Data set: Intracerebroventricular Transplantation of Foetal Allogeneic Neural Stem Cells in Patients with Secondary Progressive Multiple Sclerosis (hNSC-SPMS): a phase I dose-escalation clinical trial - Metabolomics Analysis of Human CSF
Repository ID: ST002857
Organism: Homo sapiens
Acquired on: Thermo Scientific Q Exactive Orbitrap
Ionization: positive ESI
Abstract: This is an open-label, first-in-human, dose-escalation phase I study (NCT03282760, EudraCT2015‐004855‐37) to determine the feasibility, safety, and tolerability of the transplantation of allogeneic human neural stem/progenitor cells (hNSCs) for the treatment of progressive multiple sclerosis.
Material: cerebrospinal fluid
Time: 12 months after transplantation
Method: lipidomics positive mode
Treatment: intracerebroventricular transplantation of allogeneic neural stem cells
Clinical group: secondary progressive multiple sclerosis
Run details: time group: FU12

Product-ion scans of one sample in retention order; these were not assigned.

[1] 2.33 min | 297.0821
72.994 3
73.048 7
91.058 27
113.124 3
225.043 11
225.990 3
237.079 27
256.263 13
265.018 5
266.998 17
281.051 27
281.349 3
283.030 100

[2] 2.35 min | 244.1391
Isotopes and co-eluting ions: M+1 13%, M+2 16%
97.101 2
101.008 11
119.019 100
137.029 74
142.035 71
160.045 29
161.040 4
161.066 97
179.052 3
179.076 77
184.083 6
228.039 3

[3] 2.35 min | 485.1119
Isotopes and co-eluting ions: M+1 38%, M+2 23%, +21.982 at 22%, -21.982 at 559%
84.966 25
91.058 34
135.110 24
166.836 23
485.110 100

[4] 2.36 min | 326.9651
79.944 37
173.067 40
225.043 100
246.966 44
288.813 42

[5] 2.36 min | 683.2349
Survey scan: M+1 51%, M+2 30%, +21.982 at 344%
59.061 100
59.962 51
112.041 50
121.935 60
134.140 58
207.988 54
251.131 52
435.210 59
516.286 66

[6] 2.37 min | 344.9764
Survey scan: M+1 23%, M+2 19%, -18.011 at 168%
50.009 13
170.047 17
182.909 19
261.030 100
268.978 61
273.019 20
284.293 25
285.007 24
304.079 18
344.978 54

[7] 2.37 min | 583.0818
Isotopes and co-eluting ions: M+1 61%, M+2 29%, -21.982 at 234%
55.115 56
57.342 58
76.260 56
83.477 50
91.058 100
199.404 62
216.941 63
240.644 62

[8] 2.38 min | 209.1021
135.080 39
149.023 37
149.044 12
167.055 100
169.035 5
209.102 9

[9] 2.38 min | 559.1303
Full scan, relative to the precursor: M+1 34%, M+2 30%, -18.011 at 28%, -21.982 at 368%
60.913 45
355.132 52
559.130 100

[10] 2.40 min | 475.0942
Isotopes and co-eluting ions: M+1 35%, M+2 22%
60.911 21
73.048 27
91.058 100
105.040 23
326.778 23
337.797 28
344.976 78
415.036 78

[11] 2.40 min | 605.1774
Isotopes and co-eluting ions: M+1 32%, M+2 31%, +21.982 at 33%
63.084 67
68.644 75
70.124 78
70.167 77
76.570 100
78.483 81
83.258 74
122.554 83
128.424 78
239.412 90
299.764 94
383.566 99

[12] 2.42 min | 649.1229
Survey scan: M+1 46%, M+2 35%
96.101 85
207.067 74
284.127 77
285.922 100
298.040 88
390.778 88
450.093 87
465.247 88
522.930 97

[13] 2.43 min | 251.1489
135.080 17
149.024 7
149.044 10
167.055 100
169.035 6
195.031 6
209.103 26

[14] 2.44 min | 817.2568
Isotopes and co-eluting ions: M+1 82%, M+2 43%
59.061 100
124.156 14
163.843 17
207.167 17
562.599 17

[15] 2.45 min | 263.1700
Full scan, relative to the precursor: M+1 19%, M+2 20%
101.009 13
104.992 7
119.019 100
137.030 68
159.976 5
161.041 18
161.066 89
179.053 6
179.076 74

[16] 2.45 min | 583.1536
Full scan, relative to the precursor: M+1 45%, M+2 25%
91.058 100
100.850 17
152.917 18
302.135 25
390.788 22
402.465 19

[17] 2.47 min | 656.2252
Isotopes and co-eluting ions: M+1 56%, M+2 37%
56.054 69
80.014 80
91.058 88
201.827 82
296.785 86
442.957 91
505.569 100

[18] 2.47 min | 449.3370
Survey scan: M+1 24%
52.913 20
59.061 100
91.058 42
95.123 19
139.028 19
207.940 21

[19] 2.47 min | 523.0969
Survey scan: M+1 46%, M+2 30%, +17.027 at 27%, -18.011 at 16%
73.048 19
77.055 6
91.058 100
121.102 7
167.056 16
344.978 9
353.124 7
359.028 39
448.834 8

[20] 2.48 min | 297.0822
91.058 32
162.809 5
225.042 11
237.079 16
250.051 5
256.263 18
267.000 20
274.828 4
278.720 4
281.051 24
283.030 100

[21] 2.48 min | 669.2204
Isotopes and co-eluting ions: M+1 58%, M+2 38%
59.061 100
71.030 2
172.974 3
175.921 3
234.961 3
258.860 3
574.493 3

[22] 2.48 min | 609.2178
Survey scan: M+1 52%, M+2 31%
59.061 100
71.071 4
145.094 3
158.131 3
340.924 4
373.861 4
444.203 4

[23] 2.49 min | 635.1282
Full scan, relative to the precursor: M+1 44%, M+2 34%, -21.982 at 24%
61.914 24
76.085 25
121.112 28
305.715 27
332.045 29
635.136 100

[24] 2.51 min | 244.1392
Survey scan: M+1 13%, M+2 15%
76.109 2
101.009 9
119.019 100
124.025 2
137.029 64
142.035 56
143.055 4
160.046 34
161.066 77
179.076 68
184.084 3
203.114 2

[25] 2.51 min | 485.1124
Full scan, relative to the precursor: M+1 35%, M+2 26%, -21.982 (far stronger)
120.927 37
156.919 40
201.231 43
221.910 33
437.729 37
485.111 100

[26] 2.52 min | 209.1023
135.080 29
149.023 100
149.045 6
167.033 3
167.055 65
169.035 2
209.100 5

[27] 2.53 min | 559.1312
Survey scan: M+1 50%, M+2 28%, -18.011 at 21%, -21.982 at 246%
87.085 44
470.695 45
492.322 53
559.128 100

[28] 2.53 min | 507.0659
73.048 25
91.058 100
99.080 13
334.341 13
354.430 13

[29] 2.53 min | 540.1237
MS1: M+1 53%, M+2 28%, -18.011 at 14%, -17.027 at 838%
91.058 100
96.942 40
123.012 44
127.157 44
176.193 46
390.925 51

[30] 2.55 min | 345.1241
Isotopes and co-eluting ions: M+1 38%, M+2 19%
79.074 16
104.993 16
261.030 100
268.977 23
324.755 16

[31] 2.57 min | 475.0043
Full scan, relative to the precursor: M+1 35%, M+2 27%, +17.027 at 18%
50.023 15
51.923 13
91.058 100
107.979 19
115.033 19
305.204 22
344.980 22

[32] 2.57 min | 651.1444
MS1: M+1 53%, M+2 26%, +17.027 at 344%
154.876 99
155.183 85
187.138 96
371.739 91
381.808 100

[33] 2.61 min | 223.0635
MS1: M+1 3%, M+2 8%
116.951 6
193.051 6
205.134 7
207.032 11
219.942 6
223.063 100

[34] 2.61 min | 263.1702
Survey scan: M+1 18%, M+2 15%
77.073 3
99.011 3
101.009 9
104.993 6
119.019 100
129.999 3
137.029 49
157.046 3
161.041 9
161.066 96
179.052 8
179.076 80
203.113 4

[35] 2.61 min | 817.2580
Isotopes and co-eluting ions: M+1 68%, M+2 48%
59.061 100
63.035 13
65.890 11
202.194 18
282.738 15
301.907 15
308.013 14
381.286 15
680.183 20
685.254 17
722.668 18

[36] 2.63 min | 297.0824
76.042 5
91.058 24
100.121 5
109.998 5
120.110 5
214.886 6
225.044 15
256.263 24
265.020 9
267.000 13
280.764 6
281.051 16
283.030 100

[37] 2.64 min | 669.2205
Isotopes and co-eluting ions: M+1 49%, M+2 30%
59.061 100
136.037 15
365.736 17
399.730 19
582.954 18
650.535 19

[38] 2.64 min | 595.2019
59.061 100
70.999 30
89.960 27
91.058 66
167.055 35
169.124 27
212.012 31
521.760 30

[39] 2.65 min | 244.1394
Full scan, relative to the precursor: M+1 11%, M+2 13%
100.006 2
101.009 10
119.019 100
124.025 5
137.030 64
142.035 77
143.056 3
160.045 35
161.041 6
161.066 90
179.076 85
184.082 8

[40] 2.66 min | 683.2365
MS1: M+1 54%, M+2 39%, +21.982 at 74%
59.061 100
202.901 8
252.184 6
350.277 6
389.054 9

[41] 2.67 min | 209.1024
102.868 2
107.050 4
135.080 65
149.023 80
167.055 100
169.035 6
209.102 7

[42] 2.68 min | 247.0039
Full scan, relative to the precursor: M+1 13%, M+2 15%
50.959 19
104.993 100
124.087 91
237.205 28

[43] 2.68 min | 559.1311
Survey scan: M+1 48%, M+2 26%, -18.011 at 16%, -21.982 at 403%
94.013 100
104.965 76
114.867 88
490.251 91

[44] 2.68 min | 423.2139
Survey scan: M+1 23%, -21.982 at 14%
50.539 56
53.006 49
55.439 52
76.586 64
77.679 60
79.387 59
89.455 58
132.325 77
184.686 58
260.142 69
378.616 71
423.210 100

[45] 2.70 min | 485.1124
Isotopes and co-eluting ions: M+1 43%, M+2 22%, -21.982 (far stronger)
69.935 52
135.080 77
364.709 76
485.109 100

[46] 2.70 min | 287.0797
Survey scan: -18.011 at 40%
79.898 78
98.905 73
102.854 69
227.021 100

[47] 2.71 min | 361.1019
50.930 41
59.055 42
116.953 49
200.109 60
277.007 100
285.330 56
294.328 51
302.316 52

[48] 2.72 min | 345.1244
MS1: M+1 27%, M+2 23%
55.582 8
58.126 10
68.203 9
105.325 10
123.195 10
252.474 11
261.030 100

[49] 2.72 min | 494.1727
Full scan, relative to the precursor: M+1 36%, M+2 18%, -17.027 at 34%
65.052 79
79.999 80
130.117 87
192.246 88
237.731 100
334.912 86

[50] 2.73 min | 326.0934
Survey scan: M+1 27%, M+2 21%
56.057 18
144.044 21
167.003 23
261.030 100
272.288 30
287.967 21
320.762 19

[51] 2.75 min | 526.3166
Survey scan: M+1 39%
61.018 57
98.878 72
135.081 100
205.946 65
209.117 73
